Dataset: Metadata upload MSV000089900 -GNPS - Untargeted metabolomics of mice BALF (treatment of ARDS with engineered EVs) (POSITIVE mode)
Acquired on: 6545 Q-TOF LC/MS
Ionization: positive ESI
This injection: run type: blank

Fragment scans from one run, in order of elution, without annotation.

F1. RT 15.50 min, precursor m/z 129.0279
55.0537; 2 / 56.9421; 6 / 58.9687; 18 / 59.0460; 4 / 68.9830; 14 / 79.0116; 28 / 83.0073; 6 / 84.9599; 20 / 94.9872; 5 / 97.0041; 100 / 97.0435; 1 / 100.9326; 8 / 100.9496; 11 / 101.0060; 9 / 101.0561; 14 / 109.0205; 7 / 115.0175; 11

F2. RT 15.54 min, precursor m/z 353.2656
178.0636; 7 / 183.0829; 5 / 185.0784; 8 / 209.0414; 7 / 225.0766; 14 / 242.1240; 9 / 253.7392; 3 / 279.1156; 4 / 284.8811; 2 / 291.1625; 10 / 307.1599; 10 / 353.2640; 100

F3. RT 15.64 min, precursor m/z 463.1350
90.9764; 28 / 116.9162; 20 / 149.1320; 18 / 185.1101; 17 / 203.1421; 16 / 239.1602; 19 / 245.1057; 16 / 249.1861; 21 / 274.1685; 28 / 280.9387; 15 / 291.1790; 18 / 319.1463; 21 / 337.0173; 20 / 355.0644; 13 / 367.0986; 29 / 369.0512; 29 / 380.9436; 14 / 395.1758; 19 / 399.9271; 15 / 417.1349; 16 / 445.2691; 20 / 463.1344; 100

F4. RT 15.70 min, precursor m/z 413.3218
57.0679; 4 / 91.0535; 48 / 92.0563; 12 / 149.0093; 2 / 153.0467; 3 / 174.1456; 2 / 177.0406; 1 / 214.2505; 2 / 216.9969; 1 / 219.0116; 2 / 235.0956; 2 / 271.1963; 2 / 318.8665; 2 / 325.0550; 3 / 357.3050; 2 / 367.1422; 1 / 368.2041; 2 / 368.3920; 2 / 381.1141; 8 / 395.3975; 2 / 405.0681; 1 / 413.3212; 100

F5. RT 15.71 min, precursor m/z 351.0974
69.0705; 38 / 81.0682; 4 / 111.0792; 65 / 111.1147; 3 / 135.1157; 96 / 135.1382; 18 / 179.1395; 45 / 186.9234; 100 / 226.0423; 17 / 229.0688; 32 / 241.8973; 46 / 263.0399; 11 / 266.9316; 29 / 273.0984; 10 / 283.8867; 74 / 319.1339; 19 / 322.1146; 24

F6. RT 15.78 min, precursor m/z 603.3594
85.1016; 8 / 109.1010; 8 / 155.0107; 9 / 159.1117; 5 / 203.1785; 7 / 269.2313; 8 / 291.1912; 12 / 291.2276; 100 / 292.2287; 8 / 299.2193; 7 / 325.1721; 7 / 325.2678; 20 / 335.1242; 43 / 355.1428; 11 / 357.1483; 8 / 526.9073; 5 / 530.8863; 9 / 546.3434; 5 / 553.1226; 6 / 555.8945; 7 / 562.2733; 9 / 594.8242; 6

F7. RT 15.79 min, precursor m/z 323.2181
149.0189; 2 / 252.0289; 3 / 259.0272; 1 / 259.2870; 1 / 279.1622; 6 / 290.9561; 2 / 291.0555; 5 / 291.0910; 1 / 291.1919; 25 / 291.8144; 1 / 293.6888; 4 / 301.0811; 2 / 305.2404; 3 / 323.2177; 100

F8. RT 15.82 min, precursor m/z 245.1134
79.0508; 57 / 107.0165; 100 / 107.0588; 3 / 127.0188; 10 / 141.9814; 60 / 153.0023; 24 / 153.0247; 7 / 162.8987; 37 / 167.0137; 47 / 167.0585; 42 / 180.9162; 23 / 183.0094; 55 / 197.0266; 29 / 199.0714; 19 / 213.0914; 14 / 226.9057; 31 / 226.9311; 7 / 227.0374; 34 / 227.1348; 37 / 227.1618; 21

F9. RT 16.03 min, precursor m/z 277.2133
64.9775; 14 / 95.0860; 7 / 131.0862; 15 / 131.1095; 2 / 134.9435; 15 / 139.1105; 20 / 139.1307; 2 / 147.0386; 4 / 151.1427; 7 / 159.1118; 17 / 165.0552; 8 / 169.9145; 22 / 197.0152; 9 / 198.0244; 12 / 198.9597; 1 / 201.0821; 3 / 216.9301; 9 / 216.9459; 3 / 221.1105; 7 / 230.9299; 12 / 259.1654; 2 / 277.2130; 100

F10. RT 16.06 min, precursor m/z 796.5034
69.0683; 4 / 86.0946; 4 / 104.1033; 5 / 146.9806; 19 / 153.0863; 4 / 188.0980; 4 / 203.0454; 5 / 321.2349; 5 / 376.3162; 3 / 377.3185; 6 / 390.9594; 3 / 443.4437; 5 / 450.2976; 4 / 470.3329; 3 / 523.4679; 7 / 545.4528; 6 / 571.3124; 5 / 592.9280; 6 / 669.4437; 35 / 728.5172; 100 / 729.5127; 4 / 763.8060; 4

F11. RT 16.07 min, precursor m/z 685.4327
147.0981; 2 / 175.1315; 2 / 177.1080; 3 / 195.0081; 2 / 232.1410; 2 / 271.1019; 1 / 377.3104; 1 / 445.3943; 1 / 450.2924; 2 / 487.0255; 1 / 500.3161; 1 / 505.2095; 2 / 605.2535; 2 / 605.4194; 15 / 606.4218; 2 / 606.7417; 1 / 634.0663; 1 / 639.2056; 3 / 639.8096; 1 / 669.4348; 1 / 673.8210; 2 / 685.4333; 100

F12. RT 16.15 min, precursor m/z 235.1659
57.0712; 2 / 69.0678; 11 / 123.0785; 21 / 161.0960; 5 / 202.9561; 10 / 235.1684; 100

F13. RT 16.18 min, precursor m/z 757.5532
86.0970; 3 / 88.9760; 2 / 96.9929; 2 / 124.9981; 1 / 127.0366; 2 / 184.0722; 100 / 184.1208; 1 / 185.0762; 15 / 230.0359; 1 / 284.1347; 3 / 291.1935; 2 / 305.2098; 1 / 475.4546; 3 / 524.4763; 2 / 547.4565; 2 / 620.1260; 3 / 724.5150; 3 / 727.3101; 2 / 728.5133; 2 / 739.5319; 2 / 754.4350; 2 / 757.5523; 15

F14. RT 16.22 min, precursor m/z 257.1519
83.0832; 43 / 113.0951; 100 / 123.1132; 43 / 136.9337; 34 / 145.0999; 60 / 149.1335; 60 / 149.1844; 4 / 185.1345; 34 / 187.1096; 72 / 192.9357; 48 / 201.0803; 46 / 221.1900; 85 / 241.0863; 89

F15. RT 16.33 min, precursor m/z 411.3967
109.1015; 4 / 187.9397; 1 / 245.1360; 1 / 281.2632; 3 / 299.2766; 1 / 305.2110; 1 / 332.9877; 1 / 347.1306; 2 / 352.3179; 1 / 354.3220; 3 / 355.3386; 5 / 379.0045; 2 / 379.1900; 2 / 381.2411; 1 / 393.3725; 1 / 393.8799; 1 / 394.1953; 1 / 395.6974; 1 / 401.9550; 5 / 403.0172; 2 / 408.8498; 1 / 411.3961; 100

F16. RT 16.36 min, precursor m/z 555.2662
57.0679; 4 / 91.0556; 5 / 151.1095; 3 / 155.0082; 4 / 176.9929; 29 / 195.0022; 50 / 223.0594; 6 / 254.1108; 3 / 269.2063; 7 / 287.2388; 4 / 355.0653; 6 / 356.0663; 6 / 361.2662; 7 / 450.2880; 5 / 463.2184; 13 / 464.2097; 4 / 479.3355; 3 / 481.2321; 14 / 527.1395; 3 / 537.3896; 3 / 546.3518; 4 / 555.2666; 100

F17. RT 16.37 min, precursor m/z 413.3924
57.0680; 1 / 284.2377; 1 / 339.1420; 1 / 380.9047; 2 / 381.1934; 2 / 382.2064; 1 / 395.4032; 2 / 397.2597; 1 / 413.3929; 100

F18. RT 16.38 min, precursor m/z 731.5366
71.0720; 1 / 72.0746; 1 / 86.0939; 3 / 88.1036; 3 / 124.9963; 3 / 146.9815; 2 / 147.0606; 1 / 148.9830; 2 / 184.0721; 100 / 185.0754; 17 / 335.3074; 1 / 340.9047; 2 / 398.4107; 1 / 419.3916; 3 / 420.3939; 1 / 450.2999; 2 / 546.4398; 1 / 549.4026; 2 / 680.2860; 2 / 701.4724; 2 / 701.8472; 2 / 731.5364; 11

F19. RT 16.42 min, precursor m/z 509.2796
57.0712; 6 / 67.0131; 4 / 67.0533; 7 / 81.0677; 4 / 95.0817; 3 / 109.1002; 6 / 111.1171; 4 / 123.1158; 4 / 133.0987; 6 / 135.1154; 3 / 155.0108; 12 / 155.1048; 4 / 173.0193; 5 / 175.1483; 5 / 229.0445; 6 / 263.2336; 5 / 337.2735; 100 / 338.2788; 6 / 389.1987; 4 / 473.2635; 4 / 477.1429; 3 / 509.2761; 22

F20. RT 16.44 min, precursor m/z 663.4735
57.0684; 3 / 95.0850; 3 / 104.0599; 4 / 117.0897; 4 / 349.2634; 2 / 419.3928; 2 / 439.2032; 7 / 495.2639; 35 / 496.2646; 2 / 496.8922; 2 / 497.3758; 8 / 503.7406; 2 / 503.7807; 2 / 551.3284; 64 / 552.3333; 9 / 571.1671; 3 / 572.1619; 2 / 607.3889; 50 / 608.3503; 2 / 608.3885; 4 / 609.0035; 1 / 663.4756; 100

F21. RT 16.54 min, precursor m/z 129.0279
56.9403; 35 / 59.0059; 15 / 68.9819; 9 / 70.9794; 8 / 76.9955; 23 / 79.0150; 16 / 84.9579; 10 / 95.0036; 9 / 97.0029; 100 / 100.9322; 5 / 109.0219; 15 / 111.0945; 4 / 115.0133; 12 / 115.0377; 1

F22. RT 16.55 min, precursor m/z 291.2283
83.0833; 6 / 85.0992; 14 / 89.0562; 4 / 95.0827; 8 / 109.0967; 11 / 113.9366; 4 / 130.0936; 11 / 135.1181; 3 / 181.1572; 10 / 194.8598; 25 / 195.9337; 7 / 208.9281; 4 / 212.9151; 15 / 212.9860; 7 / 215.9074; 3 / 219.0334; 8 / 227.1477; 20 / 240.9453; 7 / 241.1604; 11 / 243.2484; 6 / 249.1866; 40 / 291.2288; 100

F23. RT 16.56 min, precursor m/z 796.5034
86.0951; 13 / 89.0557; 3 / 131.0490; 2 / 146.9801; 12 / 226.2231; 3 / 350.9158; 3 / 394.3333; 5 / 397.4044; 3 / 398.4165; 7 / 399.4183; 9 / 400.4190; 3 / 424.4340; 2 / 521.2615; 2 / 523.4698; 11 / 545.4504; 6 / 569.4554; 2 / 669.4413; 33 / 670.4683; 2 / 687.3651; 2 / 728.5178; 100 / 729.5169; 10 / 790.4832; 2

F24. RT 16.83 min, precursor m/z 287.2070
70.0632; 5 / 73.0633; 7 / 83.0835; 29 / 87.0423; 3 / 95.0808; 5 / 111.0427; 7 / 111.1138; 15 / 121.0977; 3 / 143.0104; 5 / 148.1083; 6 / 157.0361; 8 / 164.8714; 6 / 164.9991; 6 / 181.1071; 7 / 185.1326; 6 / 187.1427; 3 / 206.9594; 6 / 223.1531; 100 / 237.9781; 4 / 241.1620; 13 / 253.0778; 7 / 255.0973; 4

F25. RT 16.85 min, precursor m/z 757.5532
59.0470; 1 / 86.0953; 3 / 87.0991; 2 / 124.9952; 3 / 184.0456; 3 / 184.0723; 100 / 184.1252; 1 / 185.0744; 13 / 244.2116; 2 / 361.3228; 2 / 397.1571; 2 / 419.3943; 14 / 420.4003; 14 / 479.3299; 1 / 500.3083; 1 / 585.1558; 1 / 739.6024; 1 / 757.5536; 14

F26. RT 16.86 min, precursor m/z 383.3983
74.0943; 31 / 74.9491; 3 / 81.0668; 54 / 95.0842; 14 / 97.0990; 14 / 131.0459; 29 / 155.1165; 48 / 155.1514; 4 / 181.0253; 26 / 181.0437; 6 / 205.1204; 27 / 250.9041; 15 / 257.9816; 14 / 288.0106; 100 / 320.2504; 48 / 320.3456; 3 / 333.1359; 57 / 333.2296; 24 / 334.0432; 19 / 351.1284; 46 / 351.1765; 6 / 351.2290; 43

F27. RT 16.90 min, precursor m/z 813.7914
85.0998; 2 / 137.1318; 4 / 173.0962; 3 / 198.1806; 3 / 227.1990; 2 / 339.3368; 4 / 348.1331; 2 / 360.3238; 25 / 361.3240; 7 / 437.2564; 2 / 475.4561; 77 / 476.3664; 2 / 476.4605; 100 / 476.8735; 1 / 477.1350; 1 / 477.3609; 2 / 522.4473; 1 / 524.4568; 1 / 563.2029; 2 / 728.1356; 3 / 733.4483; 1 / 781.5472; 1

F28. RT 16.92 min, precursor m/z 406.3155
83.0183; 6 / 86.0931; 5 / 88.9759; 7 / 89.0577; 3 / 113.0425; 2 / 234.1651; 2 / 236.1650; 2 / 240.2294; 3 / 268.0186; 3 / 342.2543; 2 / 355.0501; 3 / 360.3091; 78 / 360.3726; 2 / 361.3119; 6 / 363.7122; 1 / 380.4397; 1 / 388.3044; 2 / 388.3680; 2 / 406.3144; 100

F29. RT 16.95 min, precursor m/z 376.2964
138.9565; 30 / 152.9937; 65 / 153.0159; 13 / 153.0588; 4 / 179.1791; 44 / 181.1007; 26 / 240.0996; 24 / 275.1833; 100 / 277.2068; 24 / 303.2035; 5 / 316.1921; 34 / 321.3416; 3 / 374.1599; 52

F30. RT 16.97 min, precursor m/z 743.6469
87.0807; 3 / 95.0845; 3 / 146.9775; 2 / 184.0719; 25 / 360.3112; 11 / 363.6990; 2 / 377.2191; 2 / 406.3144; 100 / 407.3129; 10 / 430.2531; 2 / 444.7859; 2 / 450.2963; 3 / 468.2716; 2 / 478.3219; 3 / 503.3225; 2 / 595.1898; 2 / 605.9808; 2 / 662.4225; 3 / 685.4116; 2 / 697.6459; 2 / 726.5096; 2 / 743.6454; 10
